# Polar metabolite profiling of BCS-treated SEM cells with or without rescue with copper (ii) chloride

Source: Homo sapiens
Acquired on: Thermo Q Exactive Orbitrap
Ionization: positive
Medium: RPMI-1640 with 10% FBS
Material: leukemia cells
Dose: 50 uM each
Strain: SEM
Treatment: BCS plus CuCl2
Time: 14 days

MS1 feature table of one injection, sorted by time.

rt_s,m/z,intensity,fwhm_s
218,815.694,7.4e4,25
218,396.162,5.5e4,13
219,523.955,4.9e5,26
219,283.078,2.7e5,123
219,213.087,2.4e5,20
219,251.082,2.2e5,28
219,195.076,1.6e5,22
219,139.988,1.6e5,47
219,380.012,1.5e5,23
219,459.992,1.4e5,28
219,227.103,1.3e5,69
219,183.076,1.2e5,52
219,178.986,1.1e5,56
219,167.034,1.1e5,118
219,326.105,1.1e5,50
219,450.581,9.7e4,32
219,136.076,8.9e4,92
219,254.175,8.3e4,34
219,295.210,8.0e4,89
219,163.039,7.4e4,18
219,163.148,7.3e4,7
221,445.926,2.7e5,57
221,502.243,2.2e5,59
221,150.112,1.6e5,12
221,445.176,1.5e5,190
221,447.947,1.1e5,7
221,174.076,9.4e4,16
221,369.002,9.1e4,13
221,186.124,8.2e4,44
221,107.070,6.8e4,23
221,165.991,6.8e4,15
222,127.087,5.2e5,15
222,116.071,2.0e5,29
222,216.086,1.7e5,19
222,447.346,1.5e5,228
222,375.091,1.0e5,19
222,311.179,9.9e4,136
222,230.139,7.4e4,19
222,181.122,7.3e4,23
224,381.019,4.5e5,25
224,257.077,2.8e5,48
224,385.048,1.5e5,23
224,301.089,1.3e5,38
224,188.092,1.3e5,73
224,441.442,1.0e5,32
224,151.112,9.9e4,143
224,735.568,8.6e4,22
224,252.105,8.6e4,19
224,198.076,7.9e4,16
225,848.894,3.1e5,16
225,111.493,2.5e5,70
225,226.074,1.8e5,20
225,267.084,1.7e5,41
225,95.060,1.6e5,23
225,377.144,1.3e5,13
225,362.156,1.2e5,111
225,434.333,1.0e5,34
225,180.982,6.8e4,39
227,99.055,2.9e5,15
227,91.054,9.5e4,16
227,330.336,9.0e4,55
227,165.091,8.9e4,25
227,338.156,7.2e4,9
227,294.206,7.2e4,29
227,293.195,6.9e4,31
227,421.322,6.4e4,15
227,111.743,5.7e4,41
227,159.157,5.5e4,12
228,328.010,7.6e4,18
228,327.077,7.5e4,47
230,446.018,4.6e5,70
230,79.021,1.3e5,148
230,249.185,9.4e4,78
230,280.162,9.2e4,64
230,102.091,6.8e4,58
231,428.950,3.5e5,57
231,446.027,2.5e5,69
231,345.080,1.2e5,19
231,354.335,8.6e4,127
231,159.113,8.0e4,23
231,477.367,6.0e4,13
231,302.243,5.1e4,13
233,143.081,5.8e5,19
233,171.076,5.4e5,31
233,205.191,7.6e4,58
233,459.974,6.8e4,19
233,446.227,6.4e4,10
235,446.036,1.3e5,23
235,159.185,5.9e4,12
237,237.039,2.6e5,10
237,272.076,1.6e5,12
237,427.165,9.6e4,15
237,81.045,8.3e4,55
237,256.175,8.2e4,34
237,189.123,6.5e4,23
237,200.128,5.4e4,28
238,90.108,9.5e4,13
238,279.093,8.4e4,26
238,356.167,8.2e4,50
238,328.174,6.2e4,20
238,818.925,6.2e4,15
240,215.055,1.2e5,18
240,493.980,1.0e5,19
240,117.070,9.1e4,26
240,254.121,7.7e4,15
240,445.727,7.4e4,15
240,119.085,7.4e4,19
240,245.072,7.1e4,9
240,257.149,6.6e4,22
240,871.937,6.3e4,12
241,242.284,9.1e4,34
241,354.227,8.3e4,29
241,144.102,6.5e4,19
243,112.039,3.4e5,7
243,441.437,1.2e5,61
243,450.589,1.2e5,38
243,228.232,1.1e5,147
243,176.092,8.7e4,9
243,174.112,6.8e4,19
243,326.252,5.4e4,15
244,869.937,2.0e5,102
246,191.068,1.0e5,20
246,234.091,7.4e4,41
246,230.175,7.0e4,45
246,186.112,6.9e4,16
246,398.176,6.6e4,17
246,235.169,6.3e4,16
246,256.038,5.7e4,20
247,150.112,2.6e5,10
247,363.106,1.4e5,13
247,403.117,1.3e5,96
247,257.113,1.1e5,23
247,419.112,9.7e4,108
247,212.955,7.9e4,17
247,272.185,6.1e4,7
247,198.112,5.8e4,15
247,386.163,5.5e4,20
249,112.039,6.0e5,9
249,158.190,2.5e5,15
249,90.108,1.5e5,12
249,73.065,9.7e4,54
249,197.044,9.3e4,44
249,226.159,8.7e4,38
249,870.940,8.4e4,26
249,139.050,7.7e4,35
249,159.157,6.7e4,9
249,350.002,6.5e4,22
249,181.159,5.7e4,28
249,122.060,5.4e4,16
250,450.972,1.7e5,50
250,335.105,1.7e5,16
250,197.128,1.0e5,15
250,252.997,8.0e4,25
250,107.070,6.2e4,26
250,107.385,5.7e4,25
251,186.149,8.0e4,26
251,245.194,7.2e4,34
251,143.107,6.6e4,16
251,158.081,5.5e4,28
251,202.144,5.5e4,10
253,225.039,2.8e5,55
253,446.946,1.8e5,19
253,330.007,7.9e4,12
253,168.138,7.5e4,10
253,155.034,7.2e4,12
253,127.075,6.8e4,13
253,172.141,5.5e4,7
254,125.096,8.0e4,15
254,132.102,6.4e4,54
254,71.085,5.3e4,22
256,414.042,3.1e5,20
256,186.076,2.4e5,20
256,213.123,7.8e4,48
256,165.091,6.2e4,10
257,175.090,1.2e5,79
257,170.118,1.1e5,9
257,459.992,9.7e4,20
257,316.176,8.5e4,39
257,192.138,6.7e4,16
257,93.549,6.7e4,41
257,337.002,6.5e4,9
259,335.005,1.7e5,12
259,120.056,1.2e5,50
259,293.174,9.7e4,17
259,168.123,9.6e4,28
259,233.174,8.4e4,66
259,168.069,8.2e4,34
259,137.096,6.6e4,32
259,185.117,5.7e4,19
260,290.123,1.4e5,13
260,413.942,1.2e5,31
260,259.044,8.4e4,16
260,107.385,6.6e4,26
260,235.154,6.5e4,25
260,98.984,6.4e4,55
260,287.221,6.1e4,28
262,328.010,9.4e4,19
262,142.123,7.0e4,31
262,130.123,6.2e4,15
262,216.196,6.0e4,10
